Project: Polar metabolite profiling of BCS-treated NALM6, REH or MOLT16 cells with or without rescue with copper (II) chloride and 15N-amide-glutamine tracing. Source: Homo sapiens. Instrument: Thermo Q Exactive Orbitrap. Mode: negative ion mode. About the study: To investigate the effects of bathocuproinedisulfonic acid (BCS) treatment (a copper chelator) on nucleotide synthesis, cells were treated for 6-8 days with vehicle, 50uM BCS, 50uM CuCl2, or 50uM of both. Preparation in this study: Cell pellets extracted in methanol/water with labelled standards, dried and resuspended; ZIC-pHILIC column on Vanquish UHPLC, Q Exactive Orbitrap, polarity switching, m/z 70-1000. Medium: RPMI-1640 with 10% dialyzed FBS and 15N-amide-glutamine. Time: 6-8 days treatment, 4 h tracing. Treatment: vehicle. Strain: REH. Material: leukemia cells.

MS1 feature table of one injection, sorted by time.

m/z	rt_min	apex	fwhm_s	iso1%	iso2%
260.072	9.94	2.4e5	10	-	-
198.987	9.94	2.3e5	19	-	-
247.094	9.94	2.1e5	7	-	-
203.051	9.94	2.0e5	12	-	-
115.042	9.94	1.8e5	9	-	-
394.064	9.94	1.8e5	19	-	-
473.082	9.94	1.6e5	10	26	-
343.021	9.97	1.4e6	9	-	-
291.084	9.97	8.4e5	12	12	-
503.087	9.97	4.4e5	13	-	-
259.058	9.97	4.1e5	11	17	-
98.025	9.97	3.8e5	156	-	-
697.053	9.97	3.2e5	13	29	-
119.000	9.97	2.3e5	15	-	-
189.053	9.97	2.2e5	29	-	-
503.007	9.97	2.0e5	13	-	-
153.032	9.97	1.8e5	9	-	-
388.034	9.97	1.5e5	7	-	-
431.078	9.99	2.6e6	19	19	4
99.009	9.99	2.4e6	6	-	-
475.068	9.99	2.4e6	16	23	-
275.042	9.99	1.3e6	21	-	-
71.014	9.99	8.6e5	6	-	-
199.026	9.99	3.7e5	19	-	-
144.032	9.99	3.5e5	26	-	-
413.067	9.99	3.4e5	23	33	-
446.034	9.99	3.0e5	12	-	-
86.025	9.99	2.5e5	25	-	-
717.065	9.99	2.4e5	7	-	-
979.131	9.99	2.1e5	9	-	-
371.020	9.99	2.1e5	13	-	-
100.988	9.99	1.7e5	7	-	-
385.017	10.01	3.3e5	9	-	-
364.070	10.01	2.6e5	17	-	-
319.031	10.01	9.1e5	14	-	-
364.038	10.01	5.0e5	12	-	-
191.012	10.01	3.4e5	7	-	-
221.031	10.01	2.3e5	12	-	-
406.044	10.01	1.9e5	19	-	-
232.047	10.01	1.8e5	22	-	-
